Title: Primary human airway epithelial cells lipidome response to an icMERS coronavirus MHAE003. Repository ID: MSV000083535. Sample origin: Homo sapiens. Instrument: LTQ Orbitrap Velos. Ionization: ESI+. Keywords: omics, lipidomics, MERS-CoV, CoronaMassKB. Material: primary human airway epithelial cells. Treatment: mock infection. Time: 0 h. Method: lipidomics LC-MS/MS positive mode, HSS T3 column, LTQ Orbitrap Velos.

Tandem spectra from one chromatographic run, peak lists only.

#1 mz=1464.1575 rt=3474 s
1407.6113 5
1406.4974 7
930.0096 3
929.0089 9
927.9760 7
905.0500 6
903.9546 4
760.8594 5
759.8762 12
758.8916 11
747.8533 3
746.8512 31
745.8677 66
744.8801 53
735.8903 12
734.8753 12
722.8319 19
721.8499 89
720.8646 100
720.1895 5

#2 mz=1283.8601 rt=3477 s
1273.5536 4
1265.3188 6
1263.6879 8
1256.2108 8
1191.7070 4
1189.4591 4
1172.1017 12
1152.1851 4
1061.5845 5
1043.9525 4
1034.2755 4
1030.2772 6
993.2125 17
969.1437 4
933.0968 4
878.7874 4
826.7769 4
773.3191 4
746.9951 83
745.9838 45
744.9883 86
725.5826 5
720.9097 13
718.9020 100
710.1739 4
682.9227 4
681.5959 3
672.5530 6
649.5051 5
646.5649 9
625.9393 12
589.8633 4
543.1440 3
539.7885 8
530.5529 4
420.0261 4

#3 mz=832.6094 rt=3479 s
814.8892 18
566.5731 3
494.4946 64
339.3890 3
246.2019 100
228.1678 2

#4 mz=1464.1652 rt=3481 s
1405.4196 4
927.8684 8
903.9659 5
759.5927 2
758.8381 14
746.8253 7
745.8613 7
744.8041 71
734.8344 14
721.8564 4
720.9138 100
719.8777 9
718.8564 9

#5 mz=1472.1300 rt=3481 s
970.1722 2
969.0588 22
967.8396 7
967.0222 6
797.2230 2
795.2024 3
788.4238 2
771.9097 4
770.8296 3
755.0134 3
753.9264 3
749.8469 3
748.8379 5
746.8801 49
745.8176 78
744.7948 26
743.2477 3
728.8130 24
727.7492 43
726.8494 26
720.8209 4
709.8445 5
708.8137 3
701.9090 3
630.9202 3
629.8589 8
609.8091 2
605.7273 43
604.7045 100
603.6831 67
587.7626 3
586.7447 4
585.0173 3
578.7050 4
364.4338 27
363.4409 5

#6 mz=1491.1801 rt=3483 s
1432.4868 4
1431.5474 4
930.9631 2
929.9412 6
928.9242 4
927.9011 6
784.8400 2
771.8824 4
770.8375 13
761.8682 5
760.8790 12
759.8810 6
758.8542 12
747.8002 36
746.8423 100
745.8929 36
744.8714 57
744.2489 4
721.8746 6
720.8351 17

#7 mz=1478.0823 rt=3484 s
1460.5934 10
1420.5828 9
1419.5546 13
1338.1445 5
976.0968 30
975.2083 20
929.9922 5
917.9359 6
761.8939 6
760.8423 18
759.9751 7
758.9139 24
753.7620 97
752.7795 100
748.8441 6
747.8821 19
746.9238 81
745.8077 20
744.8406 54
735.8497 17
734.8345 33
733.9316 11
732.8984 41
727.8166 57
726.7226 55
721.8823 7
720.8190 21
719.8295 6
718.8332 7
612.7638 6
611.8199 13
585.7692 7
391.4501 6
390.4247 28
365.4532 13
364.3834 34

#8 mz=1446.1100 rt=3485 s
993.1798 15
942.8158 3
771.5062 6
770.7412 76
769.8287 6
768.7750 5
744.7522 3
728.8608 4
727.8444 5
720.7605 6
676.7874 11
630.7838 3
629.7397 100
628.0031 4
603.8112 3
579.7537 4
578.7371 4
577.7514 7
535.7234 2
364.3512 7

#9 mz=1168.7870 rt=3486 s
1146.3706 17
1133.3240 58
1115.2949 27
1067.4689 20
1036.5624 13
1007.1512 68
989.3387 12
974.3621 12
949.8593 20
922.8850 13
913.9760 13
896.3760 14
884.8873 13
880.6880 22
874.5570 27
845.2013 74
832.8046 44
808.9225 40
800.4152 12
799.1202 22
788.0012 21
787.1541 12
682.9583 100
682.3408 40
666.0643 40
654.2533 20
641.2115 16
608.5468 22
584.8374 94
566.9990 25
549.2986 21
546.5987 37
490.9791 26
435.2274 12
430.9764 15
427.8405 61

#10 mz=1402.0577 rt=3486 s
1384.5317 2
1260.2781 2
948.9843 14
898.8785 19
747.9259 7
746.8145 9
745.9097 3
726.7167 100
725.7952 7
708.7892 5
676.7297 29
585.7777 13
535.7233 6
364.3690 35

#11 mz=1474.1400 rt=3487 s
1420.8635 5
1353.0211 5
1333.4879 4
1163.2146 4
1149.8856 4
1147.4473 7
1083.7928 4
971.1208 7
969.6478 10
930.9535 4
927.9652 5
913.8688 4
772.9070 4
771.8646 25
748.8079 100
747.8656 31
747.0215 24
745.8224 19
744.9083 7
732.9396 8
730.7634 5
729.7514 9
728.6818 14
727.9173 28
705.8652 11
704.8857 5
631.7173 5
630.8567 15
629.7805 18
628.8370 4
607.8468 6
606.9802 7
605.7603 12
604.8449 24
603.7710 23
582.5132 4

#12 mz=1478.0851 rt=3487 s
1419.4452 2
975.0468 39
946.9998 2
928.0593 2
774.7560 2
772.9260 3
760.9099 8
758.8183 4
752.7561 100
751.4449 4
748.9567 2
746.8368 31
745.7881 9
744.8568 11
734.7883 17
733.8326 5
732.8596 19
726.7357 62
720.9221 7
718.8531 7
708.7496 4
611.8282 12
592.9534 2
585.7444 6
390.4071 20
364.4098 23
363.3647 14

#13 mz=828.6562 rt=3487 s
811.8080 7
810.9165 100
792.9260 4
785.8391 3
785.0314 5
770.8265 50
769.8545 19
768.9935 8
741.8698 4
731.0300 3
727.8859 3
716.8170 6
707.8198 8
687.8815 26
645.9484 8
644.6757 2
643.7955 52
631.9492 4
629.8470 9
614.8187 3
603.8030 8
589.9167 2
588.2692 3
564.4974 3
548.6591 2
499.6614 2
226.2290 2
185.2401 7
184.2188 78

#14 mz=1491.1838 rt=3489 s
1434.5846 3
1433.5306 3
930.8910 4
929.9137 9
761.8649 6
760.8517 17
748.8319 5
747.8009 40
746.8306 100
745.9620 7
744.8513 2

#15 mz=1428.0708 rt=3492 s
975.1222 8
948.9393 11
925.0319 23
752.8313 8
727.6418 4
726.7144 100
724.8966 2
708.7393 3
703.5049 3
702.7166 76
684.7511 5
611.7554 2
585.7808 12
561.6934 8
390.3746 12
364.3618 42

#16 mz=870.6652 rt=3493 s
854.0748 2
852.9374 22
813.5439 2
812.8871 18
811.8792 4
811.0435 3
772.6279 3
758.8351 3
757.8774 3
730.8051 2
714.8757 3
685.8335 100
685.0342 4
684.0520 3
676.8401 4
615.8796 3
614.9928 4
613.8014 2
603.9522 2
587.8033 2
505.6594 4
494.4261 5
464.6844 3
307.3808 12
260.2623 2
246.1898 2
184.1512 12

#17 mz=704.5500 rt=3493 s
686.5385 2
392.2808 5
391.2800 6
390.2707 3
366.2661 7
365.2638 13
364.2601 11
341.2946 71
340.2918 100
339.2884 61
315.2790 27
314.2762 53
313.2729 35
293.3017 4
292.2950 2
267.2861 5
266.2816 7
265.2534 3
184.0729 33
136.1198 2
123.1160 3
109.1008 4
97.1011 4
96.0885 3
95.0852 6

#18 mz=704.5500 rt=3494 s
686.8267 58
685.8342 30
393.2745 3
392.4677 45
391.4835 85
367.4145 4
364.4454 100
184.2159 4

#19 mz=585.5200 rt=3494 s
567.5909 17
566.5855 35
550.5914 9
538.5529 13
529.3785 89
525.5424 5
524.5372 10
510.5234 9
496.5065 7
482.4919 10
473.3163 73
468.4762 13
455.4630 4
454.4602 13
441.4495 8
440.4445 23
427.4323 26
426.4291 100
413.4157 12
412.4137 40
408.4542 6
394.4400 6
381.4284 10
380.4235 34
366.4080 5
328.3195 8
310.3090 6
300.3208 7
299.3172 33
297.3331 8
296.3301 45
284.2924 6
279.2670 11
270.2777 5
145.1455 7
121.1011 4

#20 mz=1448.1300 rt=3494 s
1430.1823 8
1392.4944 8
995.4789 9
994.4723 4
993.8118 5
969.1863 22
968.0763 3
966.9758 7
944.8132 4
884.8796 5
871.9818 4
844.7970 3
812.9800 12
785.0361 5
772.9786 5
771.8809 14
770.7714 19
746.8755 79
745.8787 99
744.7841 64
722.8021 4
704.7734 10
703.8082 11
702.8535 34
678.9821 9
677.8666 4
632.1003 7
630.8591 4
629.8423 8
605.7673 50
604.8947 100
603.8417 79
569.0152 6
562.7959 6
561.6335 3
504.5569 10

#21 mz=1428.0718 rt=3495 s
1412.6012 4
1405.3737 7
1014.3188 4
977.1993 7
976.3110 10
975.1735 6
951.1379 11
950.1000 13
927.1807 17
926.1620 18
925.2729 4
754.9189 6
753.9099 7
752.8843 16
746.8394 8
728.8394 71
727.8412 100
726.9253 68
726.1871 4
710.9045 5
710.1461 7
704.8564 33
703.8329 61
702.9374 36
685.8619 9
587.7615 8
586.8880 13
585.8063 7
563.7228 5
562.8423 10
561.9425 8
538.0160 5
393.6771 4
391.4828 10
365.4528 19
364.4224 41

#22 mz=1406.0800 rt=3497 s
1391.8079 4
1384.3419 2
1265.4031 2
1152.0005 7
953.0966 12
952.0234 5
927.0331 21
926.0925 23
925.2336 7
840.9792 3
839.8896 5
838.9780 14
748.9193 2
704.7396 61
703.7800 100
702.6902 62
686.7998 5
685.8138 3
684.8857 2
660.9220 3
566.9598 3
563.8375 7
562.8091 15
561.8058 6
462.4936 4
392.4245 4
391.4675 7
390.4248 13
365.4440 13
364.4520 21

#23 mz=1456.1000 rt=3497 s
1315.6581 2
1002.5094 6
977.0945 12
976.2561 9
975.4927 4
953.1693 14
952.1078 15
926.2323 3
756.0482 2
754.8138 62
753.8000 100
752.8333 49
736.8225 2
735.9669 2
734.8839 3
711.5748 2
708.8180 2
704.8196 23
703.7894 38
702.7900 18
685.8585 3
613.7640 5
612.8816 11
611.8722 4
562.8217 4
561.8057 7
447.3579 2
392.3798 2
391.4034 28

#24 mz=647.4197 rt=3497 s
647.4216 60
591.3588 100
535.2958 76
479.2313 13

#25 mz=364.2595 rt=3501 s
308.2357 3
307.2466 2
289.3425 11
267.0481 100
145.1536 2
129.1410 4
121.1429 5

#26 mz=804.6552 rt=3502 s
796.4745 12
787.9922 19
786.9752 56
769.8063 7
746.8688 41
745.9487 23
743.8821 6
703.8033 9
692.8904 8
665.4343 8
663.9050 100
663.0355 11
648.4846 12
642.7181 12
621.7123 7
620.5684 7
619.8518 100
618.7827 8
605.8015 22
601.8902 6
600.8813 9
586.7871 7
585.8791 6
551.4141 9
519.7479 9
517.3831 7
500.5921 16
495.5592 12
473.8741 8
471.5094 8
421.6963 7
395.3188 8
371.6862 7
291.9739 11
185.1501 12
184.2351 41

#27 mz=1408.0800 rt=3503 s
1385.9010 5
1346.3672 4
1253.5811 4
1182.7526 4
1106.7238 4
1043.9882 4
929.1216 16
928.0807 33
927.0576 14
925.9208 8
871.6508 5
842.2867 6
840.8917 4
839.9795 30
838.9285 12
812.9730 5
742.8110 5
713.9486 4
706.7443 22
705.7811 79
704.7951 100
703.7501 80
702.8391 37
686.8084 6
636.7861 5
569.8675 5
564.7842 17
563.8094 13
562.6123 17
463.6712 12
390.4572 10
367.3061 7
366.4229 10
365.3959 46
341.6673 13
339.3918 15

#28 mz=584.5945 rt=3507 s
567.8226 5
566.7921 100
565.8198 5
550.7603 6
548.8384 3
538.7910 4
529.5597 15
524.8173 5
510.7133 5
496.7289 3
482.7533 3
413.4840 5
408.6575 3

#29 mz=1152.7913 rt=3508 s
1144.2952 12
1135.4019 34
1121.1453 11
1107.5348 11
1104.4104 19
1084.0925 25
1041.1713 25
1039.1896 10
1010.3182 11
991.0582 24
990.4226 10
972.8798 26
948.0570 22
921.3242 11
889.7704 13
871.2875 13
854.0471 21
830.0302 28
828.9647 28
708.9376 19
666.8876 100
654.8831 22
592.6246 10
591.5656 33
590.8300 17
575.6294 12
568.7427 27
566.5426 13
548.4238 11
543.3376 15
514.4169 10
513.5480 10
498.5619 26
403.3761 9
381.8990 16
297.3435 12

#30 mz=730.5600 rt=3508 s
712.5474 3
392.2823 9
391.2789 16
390.2758 11
341.2945 54
340.2920 100
339.2886 65
293.3014 3
292.2996 3
184.0728 43
135.1172 2
95.0854 2

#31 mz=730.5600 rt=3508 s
712.7921 17
711.8120 38
589.7953 2
588.8264 3
561.6782 6
392.3984 29
391.4233 100
390.4035 77
341.3942 6
340.3868 22
339.4160 18
184.1363 5

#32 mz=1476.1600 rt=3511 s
1457.4214 9
1379.7755 10
1376.8601 5
1173.7891 6
1147.1122 6
1127.2737 5
1061.0160 6
956.0818 6
942.6102 4
838.8590 4
775.6276 6
774.9268 97
773.8370 53
772.8223 56
771.9796 43
770.9874 13
746.9163 22
744.9434 12
732.7482 20
731.6853 8
724.7808 7
706.7670 5
705.7780 24
704.8451 25
703.8987 24
633.8403 18
632.8110 48
631.8106 100
630.8330 96
629.8855 28
563.7133 4
557.7356 6
364.3971 13
362.6829 9
340.3760 12
297.8841 5

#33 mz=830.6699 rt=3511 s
813.0315 9
795.9238 2
772.8584 7
772.1849 3
718.7655 3
690.8364 2
689.8445 100
645.9515 29
575.7913 5
468.7103 3
448.4955 2
246.2949 4
184.2074 13

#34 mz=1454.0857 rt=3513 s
1313.4739 2
1001.4415 2
975.1257 15
951.0698 11
752.7975 100
728.8284 5
726.9071 3
703.7822 2
702.8027 27
611.8367 8
561.7565 8
390.4015 24
363.4316 8
339.4092 5

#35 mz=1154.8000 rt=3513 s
1137.5219 58
1135.5001 67
1128.1957 16
1119.3672 39
1115.9219 17
1085.6855 26
1073.9050 21
1053.5808 26
1015.9241 26
993.1641 100
991.9637 23
986.3981 38
918.9124 30
915.9602 22
908.8912 26
891.4803 17
830.0229 72
827.7511 16
813.3495 37
785.8276 17
771.3081 16
740.4747 17
709.7207 24
668.9648 30
668.0239 60
667.0354 59
647.6096 22
625.9602 21
576.5268 32
567.7180 17
566.1500 15
551.4641 24
410.7396 21
404.6538 19
373.3712 40
298.2947 18

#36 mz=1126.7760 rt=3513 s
1110.2039 22
1109.1578 59
1107.2866 29
1101.5767 14
1066.1284 27
1052.7888 22
1050.0918 20
1035.8578 17
1016.1298 23
1015.2216 73
1013.1554 16
1000.7946 16
996.8552 20
965.1383 16
953.1621 19
903.6249 69
838.8866 32
825.6868 18
814.9615 28
748.9298 26
721.2560 19
718.8777 53
682.9274 32
640.7975 39
639.9531 71
623.0063 100
566.5370 38
561.4368 30
540.4207 23
528.7449 85
516.4254 70
512.9833 19
498.5998 85
348.8011 15
328.3049 16
271.0240 18

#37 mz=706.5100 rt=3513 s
688.7590 21
687.7949 31
687.0385 3
661.5349 15
650.7609 11
649.7716 14
648.8545 4
647.7037 4
565.7474 96
564.7391 50
563.7974 13
395.4763 2
367.4030 55
366.4031 100
365.4079 81
364.4038 43
343.4236 2
339.4045 10
184.8750 3
184.1205 22

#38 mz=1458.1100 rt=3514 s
1423.4772 3
1400.7073 3
1369.4696 3
1246.3105 4
979.1862 20
978.1736 16
977.0547 3
976.1210 3
912.7834 2
755.8920 5
730.8456 58
729.8624 100
728.7880 62
712.8516 3
710.9719 4
704.9546 6
615.9365 3
613.8447 3
589.9175 7
588.8571 19
587.7853 17
462.7404 4
391.4449 43
390.4138 49

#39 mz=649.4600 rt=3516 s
631.6163 4
630.6155 7
593.4028 26
592.3983 6
537.3396 100
536.3346 45
535.3337 4
481.2965 4
481.2402 11
480.2735 5
349.3427 2
301.2922 8
300.2885 36
283.2812 5
282.2785 31
266.2542 2
265.2526 13
264.2677 26
252.2676 4
109.1011 2
97.1011 2
95.0852 3

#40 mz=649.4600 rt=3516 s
631.8893 3
630.8163 3
594.3549 6
593.5627 100
592.6448 28
591.6632 2
537.5159 7
536.5265 3
300.3660 3
